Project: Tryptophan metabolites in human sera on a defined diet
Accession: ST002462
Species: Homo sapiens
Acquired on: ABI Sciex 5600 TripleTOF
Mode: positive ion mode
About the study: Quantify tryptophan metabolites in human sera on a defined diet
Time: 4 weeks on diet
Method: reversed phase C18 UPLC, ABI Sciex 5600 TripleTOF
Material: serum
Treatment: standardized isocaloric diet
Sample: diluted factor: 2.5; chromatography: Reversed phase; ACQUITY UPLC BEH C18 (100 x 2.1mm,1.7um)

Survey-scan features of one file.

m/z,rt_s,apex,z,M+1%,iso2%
171.097,534,1.2e2,-,-,-
123.065,534,1.0e2,-,-,-
234.118,534,9.7e1,-,-,-
85.947,534,7.5e1,-,-,-
209.137,536,6.8e2,-,-,-
169.139,536,2.6e2,-,-,-
366.266,536,1.9e2,-,-,-
123.127,536,1.8e2,-,-,-
397.324,536,1.7e2,-,-,-
281.087,536,1.5e2,-,-,-
348.255,536,1.2e2,-,-,-
154.103,536,1.0e2,-,-,-
137.074,536,9.8e1,-,-,-
279.192,536,9.7e1,-,-,-
267.150,536,6.9e1,-,-,-
124.050,536,3.7e1,-,-,-
138.990,538,7.2e1,-,-,-
121.111,543,2.3e2,-,-,-
95.092,543,2.3e2,-,-,-
85.071,543,2.1e2,-,-,-
81.076,543,2.0e2,-,-,-
203.075,543,1.2e2,-,-,-
327.113,543,7.9e1,-,-,-
121.076,543,4.7e1,-,-,-
147.130,545,5.0e2,-,-,-
137.107,545,1.4e2,-,-,-
137.144,545,1.3e2,-,-,-
172.008,545,1.1e2,-,-,-
184.902,545,1.1e2,-,-,-
100.120,545,6.8e1,-,-,-
120.092,545,5.6e1,-,-,-
99.088,545,5.5e1,-,-,-
104.017,547,1.0e2,-,-,-
255.144,547,1.0e2,-,-,-
157.098,547,7.9e1,-,-,-
258.916,547,6.8e1,-,-,-
155.017,547,5.6e1,-,-,-
233.103,547,5.2e1,-,-,-
107.958,547,4.9e1,-,-,-
79.005,547,3.8e1,-,-,-
138.143,547,3.8e1,-,-,-
231.162,547,3.7e1,-,-,-
126.973,550,5.4e2,-,-,-
255.183,550,3.2e2,-,-,-
197.137,550,2.9e2,-,-,-
313.178,550,2.3e2,-,-,-
141.103,550,2.2e2,-,-,-
144.115,550,2.0e2,-,-,-
167.933,550,1.9e2,-,-,-
140.106,550,1.9e2,-,-,-
110.969,550,1.7e2,-,-,-
125.976,550,1.5e2,-,-,-
110.018,550,1.4e2,-,-,-
351.345,550,1.0e2,-,-,-
94.073,550,9.5e1,-,-,-
103.964,550,7.5e1,-,-,-
160.113,550,7.0e1,-,-,-
87.950,550,6.9e1,-,-,-
91.512,550,5.3e1,-,-,-
80.055,552,3.9e2,-,-,-
140.001,552,6.4e1,-,-,-
98.991,552,6.3e1,-,-,-
109.111,554,6.5e2,-,-,-
213.171,554,6.0e2,-,-,-
124.098,554,5.7e2,-,-,-
100.964,554,5.5e2,-,-,-
142.979,554,4.1e2,-,-,-
129.080,554,3.5e2,-,-,-
117.970,554,3.0e2,-,-,-
161.029,554,2.6e2,-,-,-
153.073,554,2.6e2,-,-,-
84.050,554,2.5e2,-,-,-
133.943,554,2.4e2,-,-,-
179.124,554,2.3e2,-,-,-
83.945,554,1.9e2,-,-,-
68.999,554,1.7e2,-,-,-
84.952,554,1.3e2,-,-,-
132.114,557,4.1e1,-,-,-
255.186,559,5.5e2,-,-,-
231.202,559,4.9e2,1,17,-
207.159,559,1.0e2,-,-,-
309.203,559,7.1e1,-,-,-
111.125,559,3.9e1,-,-,-
403.141,561,1.2e2,-,-,-
144.010,561,5.8e1,-,-,-
303.920,561,5.3e1,-,-,-
127.087,564,7.5e1,-,-,-
381.234,564,5.5e1,-,-,-
293.171,566,6.5e2,-,-,-
183.120,566,6.1e2,-,-,-
98.969,566,5.9e2,-,-,-
213.170,566,5.4e2,-,-,-
369.233,566,4.7e2,-,-,-
193.141,566,3.8e2,-,-,-
265.171,566,3.8e2,-,-,-
281.170,566,3.7e2,-,-,-
118.097,566,3.6e2,-,-,-
195.157,566,3.6e2,-,-,-
279.125,566,3.5e2,-,-,-
171.013,566,3.4e2,-,-,-
